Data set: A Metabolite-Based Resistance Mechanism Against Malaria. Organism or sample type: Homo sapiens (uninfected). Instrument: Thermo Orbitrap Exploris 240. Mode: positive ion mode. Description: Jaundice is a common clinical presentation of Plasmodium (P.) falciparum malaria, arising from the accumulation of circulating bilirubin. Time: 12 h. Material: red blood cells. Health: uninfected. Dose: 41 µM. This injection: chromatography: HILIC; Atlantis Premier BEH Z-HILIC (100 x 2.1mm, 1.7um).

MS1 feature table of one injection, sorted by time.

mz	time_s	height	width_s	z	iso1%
837.1648	951	2.9e5	6	-	-
721.0489	951	2.8e5	12	-	-
887.2916	951	2.7e5	17	-	-
842.9995	951	2.6e5	28	-	-
758.7002	951	2.6e5	21	-	-
896.7612	951	2.3e5	32	-	-
93.5007	951	2.2e5	55	-	-
887.8802	951	2.1e5	27	-	-
793.3660	951	1.9e5	12	-	-
857.6690	952	5.9e5	10	-	-
757.0015	952	5.2e5	5	1	42
779.6999	952	4.6e5	13	-	-
796.7373	952	4.6e5	14	-	-
892.8806	952	4.3e5	18	-	-
759.6522	952	4.2e5	19	-	-
888.3501	952	4.0e5	18	-	-
340.0804	952	4.0e5	7	-	-
837.9408	952	3.9e5	12	-	-
887.9381	952	3.9e5	9	-	-
796.4210	952	3.9e5	11	-	-
888.2922	952	3.7e5	14	-	-
850.2250	952	3.7e5	7	-	-
794.5239	952	3.5e5	11	-	-
779.7911	952	3.4e5	13	-	-
887.4089	952	3.4e5	11	-	-
850.1126	952	3.3e5	15	-	-
93.4821	952	3.1e5	65	-	-
886.3525	952	3.1e5	8	-	-
839.3866	952	2.8e5	8	-	-
842.9445	952	2.8e5	6	-	-
636.1439	952	2.7e5	18	-	-
794.1563	952	2.7e5	22	-	-
839.7771	952	2.7e5	13	-	-
93.4636	952	2.1e5	58	-	-
98.9613	952	2.0e5	38	-	-
98.9876	952	1.7e5	25	-	-
203.2226	952	1.4e5	41	-	-
838.8869	953	5.7e5	16	-	-
889.9400	953	5.4e5	4	-	-
843.8894	953	5.4e5	19	2	115
890.0576	953	4.6e5	11	-	-
839.9439	953	4.0e5	4	-	-
888.1738	953	3.9e5	16	-	-
891.5870	953	3.8e5	8	1	64
796.1041	953	3.7e5	13	-	-
840.8884	953	3.7e5	9	-	-
892.1162	953	3.6e5	14	-	-
796.5276	953	3.3e5	24	-	-
887.5262	953	3.3e5	9	-	-
892.8203	953	3.1e5	15	-	-
805.5825	953	3.1e5	13	-	-
837.2197	953	3.0e5	19	-	-
840.7777	953	2.8e5	18	-	-
755.0988	953	2.8e5	6	-	-
887.2321	953	2.6e5	23	-	-
93.4883	953	2.5e5	61	-	-
795.2618	953	2.3e5	9	-	-
885.3498	953	2.3e5	7	3	186
794.9991	953	2.3e5	22	-	-
188.1278	953	2.3e5	41	-	-
845.4397	953	2.1e5	12	-	-
893.7613	953	2.1e5	6	-	-
886.5277	953	2.0e5	14	-	-
887.1740	953	2.0e5	32	-	-
88.5679	953	2.0e5	73	-	-
802.4726	953	1.9e5	8	-	-
836.9995	953	1.6e5	12	3	160
666.0695	953	1.6e5	6	-	-
93.5069	953	1.3e5	16	-	-
889.7632	954	5.8e5	11	-	-
842.6104	954	5.4e5	9	-	-
723.2395	954	5.4e5	13	-	-
798.5255	954	4.7e5	6	-	-
841.8338	954	4.3e5	24	-	-
838.0519	954	4.3e5	18	-	-
891.3542	954	4.1e5	14	-	-
759.2006	954	3.9e5	19	2	87
802.1543	954	3.5e5	9	-	-
796.0522	954	3.5e5	12	-	-
797.8953	954	3.4e5	6	-	-
887.9970	954	3.2e5	13	-	-
888.0568	954	3.1e5	23	-	-
797.7894	954	2.5e5	8	-	-
839.2214	954	2.4e5	27	-	-
889.5271	954	2.3e5	18	-	-
98.9745	954	2.3e5	18	-	-
857.9697	954	2.2e5	6	-	-
794.3137	954	1.7e5	17	-	-
892.9977	954	5.7e5	9	-	-
798.1047	954	4.6e5	6	-	-
842.1104	954	4.6e5	15	3	110
893.9367	954	4.2e5	27	-	-
893.5286	954	3.1e5	18	1	67
894.4663	954	2.6e5	23	-	-
799.7367	954	2.4e5	9	-	-
758.6003	954	2.1e5	7	-	-
799.5273	955	6.3e5	23	-	-
843.3874	955	6.2e5	16	-	-
893.3520	955	5.2e5	7	-	-
894.1127	955	3.7e5	23	-	-
844.7205	955	3.5e5	18	-	-
802.4186	955	3.3e5	18	-	-
797.8420	955	2.9e5	14	1	73
890.2331	955	2.4e5	7	-	-
844.0001	956	3.9e5	24	-	-
795.4729	956	3.4e5	16	-	-
846.9419	956	2.9e5	5	-	-
893.7033	956	2.7e5	5	-	-
894.2318	956	2.7e5	9	-	-
846.7190	956	2.6e5	15	-	-
843.1102	956	2.3e5	18	-	-
795.0511	956	2.2e5	31	-	-
800.5774	956	1.7e5	13	-	-
896.5842	956	1.6e5	6	-	-
840.2767	957	4.3e5	12	-	-
894.2906	957	3.3e5	34	-	-
896.5256	957	2.8e5	21	-	-
805.6881	957	2.6e5	20	-	-
885.2900	957	1.4e5	7	-	-
760.2497	957	1.3e5	6	-	-
139.1227	957	1.2e5	41	-	-
840.6665	958	4.7e5	19	-	-
798.8936	958	2.1e5	19	-	-
847.9955	958	1.9e5	27	-	-
890.2942	958	1.8e5	9	-	-
843.4438	959	6.0e5	12	-	-
894.0544	959	4.5e5	10	-	-
844.6066	959	4.4e5	18	-	-
714.6421	959	3.8e5	4	-	-
756.6505	959	2.0e5	7	-	-
794.5775	959	2.0e5	4	-	-
834.8833	959	1.8e5	15	-	-
836.8882	959	1.6e5	6	-	-
144.0652	959	1.1e5	19	-	-
882.4647	960	2.5e5	9	-	-
802.2075	960	2.4e5	7	-	-
805.4759	960	2.4e5	18	-	-
754.9492	960	1.9e5	9	-	-
886.4666	960	1.5e5	11	-	-
795.8419	961	1.5e5	8	-	-
801.5768	961	1.4e5	10	-	-
798.9462	962	3.3e5	16	-	-
721.5260	962	2.6e5	17	-	-
798.7356	962	1.4e5	7	-	-
858.2822	962	1.4e5	7	-	-
256.1751	962	1.0e5	12	-	-
844.5519	963	4.2e5	31	-	-
892.2923	963	4.0e5	12	-	-
757.0010	963	3.8e5	18	-	-
889.5872	963	3.4e5	15	-	-
885.5757	963	2.2e5	7	-	-
756.2994	963	2.2e5	10	-	-
758.8014	963	2.1e5	21	-	-
758.2002	963	1.6e5	10	-	-
885.4084	963	1.4e5	7	-	-
799.9440	964	4.0e5	6	-	-
757.7513	964	2.8e5	20	-	-
794.2074	964	2.4e5	18	-	-
893.8189	964	2.3e5	20	-	-
802.5768	964	2.1e5	22	-	-
837.2747	964	2.0e5	11	-	-
756.3995	964	1.9e5	15	-	-
760.2981	964	1.3e5	9	-	-
849.0533	964	1.2e5	8	-	-
841.8891	965	3.3e5	7	-	-
798.7894	965	2.9e5	16	-	-
837.3862	965	2.8e5	32	-	-
802.3663	965	2.3e5	7	-	-
805.7415	965	1.8e5	5	-	-
846.5507	965	1.7e5	16	-	-
759.9970	965	1.4e5	8	-	-
802.4704	965	1.3e5	20	-	-
100.1118	965	1.1e5	18	-	-
800.0494	966	3.8e5	42	-	-
798.1577	966	2.5e5	12	-	-
887.5256	966	2.2e5	12	-	-
843.0559	966	2.2e5	15	-	-
721.5742	966	2.1e5	5	-	-
896.4073	966	1.9e5	15	-	-
845.0527	966	1.8e5	12	-	-
754.3964	966	1.5e5	9	-	-
894.5827	966	1.4e5	13	-	-
762.1473	966	1.3e5	14	-	-
845.3865	966	1.2e5	12	-	-
93.5068	966	1.1e5	13	-	-
857.2678	966	4.5e5	7	-	-
755.1489	966	2.2e5	21	-	-
755.0990	966	2.1e5	13	-	-
896.4672	966	1.9e5	15	-	-
845.1100	966	1.8e5	4	-	-
858.2271	966	1.5e5	6	-	-
892.6466	966	1.4e5	4	-	-
378.0571	966	1.1e5	5	-	-
758.6507	966	1.1e5	9	-	-
887.3488	967	2.5e5	6	-	-
755.3507	967	1.5e5	6	-	-
889.0553	967	1.5e5	13	-	-
840.2213	968	5.1e5	4	-	-
843.2197	968	3.0e5	7	-	-
846.9976	968	2.4e5	21	-	-
